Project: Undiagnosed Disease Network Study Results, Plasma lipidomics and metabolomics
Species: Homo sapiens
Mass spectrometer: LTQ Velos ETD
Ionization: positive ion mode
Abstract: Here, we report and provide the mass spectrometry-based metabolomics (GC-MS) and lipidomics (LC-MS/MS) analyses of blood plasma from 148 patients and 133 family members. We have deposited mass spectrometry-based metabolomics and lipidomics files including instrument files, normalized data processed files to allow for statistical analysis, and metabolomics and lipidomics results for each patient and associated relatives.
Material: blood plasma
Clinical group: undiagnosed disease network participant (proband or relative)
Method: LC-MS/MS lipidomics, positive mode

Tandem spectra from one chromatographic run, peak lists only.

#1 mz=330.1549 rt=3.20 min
# Product m/z	norm. int.
185.9243	30
207.0160	100
230.2315	5
244.8998	4
258.0544	5
268.3090	7
269.2027	4
270.1933	8
271.1917	5
272.2059	9
289.1627	6
297.2743	4
298.1506	13
302.7654	12
311.3505	10
312.2486	20
313.1364	13
320.8571	8
330.1593	16

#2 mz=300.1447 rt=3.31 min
# Product m/z	norm. int.
109.0901	5
121.0342	9
128.0607	12
153.1441	7
153.9287	7
164.0910	4
167.9507	9
169.0327	14
172.0164	4
199.1014	5
211.9581	6
222.2387	7
223.8172	6
236.1981	11
240.0225	25
242.2025	29
257.2976	6
258.9944	11
264.1748	24
265.2657	8
268.1818	30
273.0794	6
280.1042	5
282.1968	69
283.1696	100
284.0194	9

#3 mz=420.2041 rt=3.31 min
# Product m/z	norm. int.
138.9928	12
322.8172	14
340.8275	5
344.1406	27
362.1512	100
380.0766	4

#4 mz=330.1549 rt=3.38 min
# Product m/z	norm. int.
85.1206	7
145.1385	11
168.0180	5
186.0584	34
207.0488	100
258.1617	9
268.2856	6
269.1794	9
270.1067	32
272.2674	7
288.0954	4
297.8369	4
311.3336	5
312.2451	19
313.2127	17
330.1540	13

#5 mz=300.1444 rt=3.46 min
# Product m/z	norm. int.
86.1064	74
123.0485	23
125.0035	8
152.9187	8
156.9643	6
168.0837	8
177.0816	4
186.0956	17
199.1757	14
211.0529	8
212.1642	6
222.1260	7
223.9388	6
226.0721	12
238.0633	4
239.9659	27
241.0829	29
255.2099	6
258.0425	15
263.8847	5
272.3391	9
282.1710	65
283.1535	100

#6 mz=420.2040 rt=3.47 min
# Product m/z	norm. int.
120.9823	7
138.9929	19
148.9887	6
322.8173	26
340.8272	9
344.1403	29
362.1513	100
380.0789	7
384.7916	5

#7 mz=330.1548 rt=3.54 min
# Product m/z	norm. int.
85.0802	11
145.0876	5
165.1374	4
169.0815	6
186.0045	25
207.1717	86
271.1671	100
272.2235	10
289.0805	5
302.9626	7
311.1980	5
312.2315	22
313.1359	13

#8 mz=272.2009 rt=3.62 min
# Product m/z	norm. int.
75.0620	5
81.0946	7
117.1253	22
121.0369	5
124.0811	9
134.8314	7
147.1107	10
147.8883	8
159.1728	4
161.1283	5
167.0304	11
172.1354	6
174.0758	14
175.1898	15
190.0071	10
211.8819	17
213.2307	41
226.1805	10
227.1636	11
228.2509	11
231.0510	20
236.1873	20
254.0732	100
255.1520	74

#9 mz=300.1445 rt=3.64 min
# Product m/z	norm. int.
76.0892	9
94.0979	5
97.1187	6
123.0740	5
123.9791	7
132.8502	9
137.0178	5
168.0714	19
169.2067	7
169.8460	6
196.9612	16
211.0622	16
214.9646	4
240.0691	11
241.0408	19
254.2968	9
256.0275	5
264.2179	24
265.1300	6
266.1991	5
283.1922	100
284.2441	6

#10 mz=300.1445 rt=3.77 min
# Product m/z	norm. int.
106.0668	6
107.0946	4
109.0419	5
158.8429	12
165.0937	22
172.1758	13
200.0745	5
216.0188	6
227.2610	8
242.1461	8
254.9831	7
259.0127	5
264.3216	16
268.2929	5
269.0856	17
270.3106	14
282.2240	87
283.2790	100

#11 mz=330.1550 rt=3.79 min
# Product m/z	norm. int.
85.0430	9
138.0953	4
145.1498	13
151.0964	5
186.0246	36
207.0464	100
245.1151	6
250.9004	7
252.0459	5
253.2193	10
253.9802	17
256.2103	4
258.0993	6
268.2663	12
271.2103	46
272.2383	9
295.1671	4
302.7844	17
312.2426	24
313.1426	16

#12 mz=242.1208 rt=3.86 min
# Product m/z	norm. int.
58.0508	5
81.0276	5
85.0354	4
100.1250	4
106.0391	7
124.1069	6
126.0960	6
138.1439	8
140.1509	28
142.0023	8
154.0288	9
156.0903	5
156.9345	9
158.0994	6
164.1989	9
167.9825	18
181.9528	41
182.8549	13
183.8655	9
196.0433	14
197.9540	28
201.0060	21
212.1826	5
214.9596	7
224.1557	100
225.1101	65

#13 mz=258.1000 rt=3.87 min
# Product m/z	norm. int.
147.1024	5
159.1465	4
160.0414	7
175.1029	5
186.2230	8
190.0557	4
198.1335	7
198.9566	12
212.9789	4
216.2411	6
222.2193	8
223.1879	11
226.1496	100
226.7748	11
239.2542	6
240.2326	29
241.2670	45

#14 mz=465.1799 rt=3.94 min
# Product m/z	norm. int.
331.0395	5
387.0681	65
408.9903	57
423.9387	4
433.0357	100
447.2356	4

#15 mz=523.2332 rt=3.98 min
# Product m/z	norm. int.
347.1038	5
381.9292	5
403.2044	5
425.0341	4
437.7708	10
463.1475	15
465.0545	100
477.2335	7
481.8325	9
486.7193	5
487.3241	8
504.4871	16
505.3235	22
506.2292	10

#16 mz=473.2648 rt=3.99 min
# Product m/z	norm. int.
122.9856	5
189.0362	6
199.1673	6
253.0480	8
267.1790	7
285.1185	10
313.3059	12
325.2407	8
333.2317	7
353.1792	6
355.0700	8
357.2932	9
371.1532	28
373.3579	6
375.1601	19
377.2943	17
384.0416	10
391.3893	5
396.2839	7
399.4048	12
409.1738	38
413.0081	25
414.1055	13
415.1662	45
417.1317	11
419.3041	7
428.8744	12
430.7608	6
432.0790	10
437.3176	31
445.8538	11
450.6952	9
454.3931	33
455.3265	100
456.3817	25
458.6779	7

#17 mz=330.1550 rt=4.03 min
# Product m/z	norm. int.
145.0462	7
175.0286	6
185.9751	29
187.0818	4
193.1548	8
207.1357	100
231.1587	14
257.1115	7
258.0333	6
268.2783	28
269.2491	9
270.0436	9
271.0344	6
272.1255	11
275.0320	7
288.7618	7
295.1545	6
302.8030	10
311.1436	12
312.1118	19
313.0745	52
330.1561	12

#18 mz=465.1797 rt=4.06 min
# Product m/z	norm. int.
331.0457	4
387.0747	58
409.0190	79
433.0330	100

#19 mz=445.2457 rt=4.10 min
# Product m/z	norm. int.
101.9088	10
107.1285	11
135.1566	10
145.1040	14
160.8135	11
209.2062	11
214.7744	9
300.1453	27
356.9026	21
371.7492	11
405.7925	30
411.7441	11
445.2431	100

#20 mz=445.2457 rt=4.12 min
# Product m/z	norm. int.
122.8965	8
217.0865	7
239.0014	5
253.0292	6
255.0117	4
271.0516	13
281.1368	5
287.1912	7
324.0864	7
328.8248	5
341.1888	9
359.9055	8
367.3074	6
367.9728	11
369.2141	8
382.0914	5
385.0334	17
386.9714	8
391.3605	4
401.0851	8
410.3578	7
416.3854	6
417.2680	22
427.1438	100
428.1982	12
429.0001	97

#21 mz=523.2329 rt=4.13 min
# Product m/z	norm. int.
295.1935	4
463.1789	11
465.1284	100
480.9586	5
504.4944	9
505.3227	17
506.3081	5

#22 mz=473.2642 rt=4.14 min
# Product m/z	norm. int.
192.7746	7
236.1197	8
255.1801	10
269.2657	6
297.1487	6
299.1686	13
306.2067	10
325.1679	11
327.4050	8
329.0334	10
357.1311	9
359.1775	6
369.1950	6
371.2418	25
375.3480	6
379.0940	7
384.2033	11
388.8084	11
401.2622	6
409.0290	15
413.3880	15
415.1216	33
417.1930	12
427.3191	13
429.1269	13
431.0928	21
437.2857	35
438.2096	12
441.1552	7
445.5454	16
446.9261	6
454.4556	21
455.2317	100
456.2978	10
464.1646	16
464.7957	13

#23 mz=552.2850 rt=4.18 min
# Product m/z	norm. int.
239.1074	6
283.2242	6
327.2320	14
464.2277	5
465.0968	100
491.3301	6
492.1241	4
493.2579	5
494.0757	6
496.4001	4
517.3246	4
533.3065	6
534.2057	14
535.1927	7

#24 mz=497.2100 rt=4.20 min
# Product m/z	norm. int.
97.0047	17
149.0363	6
167.0469	9
189.0313	20
195.0420	6
197.0576	53
241.0629	14
245.0940	100
301.1564	36
370.1860	8
391.1071	6
401.2091	56
419.2198	17
440.1321	11
441.1341	6
447.1697	13

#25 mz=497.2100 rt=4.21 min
# Product m/z	norm. int.
197.0124	13
401.2040	47
419.2122	100
440.1227	11
441.1203	11
447.1326	25
465.1700	52
479.1840	26

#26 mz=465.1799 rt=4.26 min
# Product m/z	norm. int.
331.2450	5
387.1801	60
409.0743	68
433.1323	100

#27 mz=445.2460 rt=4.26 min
# Product m/z	norm. int.
103.9449	10
105.0800	11
146.1213	11
168.8130	15
203.1256	13
267.1931	12
300.1432	22
356.9029	27
374.8775	13
385.6843	12
405.7894	46
415.7816	30
445.2455	100

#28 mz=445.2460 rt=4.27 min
# Product m/z	norm. int.
159.9943	4
195.0090	6
207.0880	6
221.1791	5
223.0653	6
255.1558	10
271.2919	13
284.8704	8
297.0798	6
300.2192	22
307.2260	13
322.2337	7
346.7409	7
360.0865	4
361.2538	5
363.0681	5
371.1515	5
371.9656	4
381.4488	5
385.2502	6
387.0999	12
399.2683	20
401.2236	8
408.9580	6
413.3508	7
417.1481	6
418.7554	6
427.1378	100
428.9888	94
436.8497	10

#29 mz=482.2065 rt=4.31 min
# Product m/z	norm. int.
98.8587	19
127.9441	19
167.9871	24
233.2290	25
245.0934	42
302.7409	23
331.1283	32
332.0702	26
338.8840	28
409.1202	100
438.1393	44
442.0849	38
452.0795	32
465.1809	58

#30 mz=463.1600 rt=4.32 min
# Product m/z	norm. int.
275.0083	15
351.0398	20
407.1025	100
463.1650	32
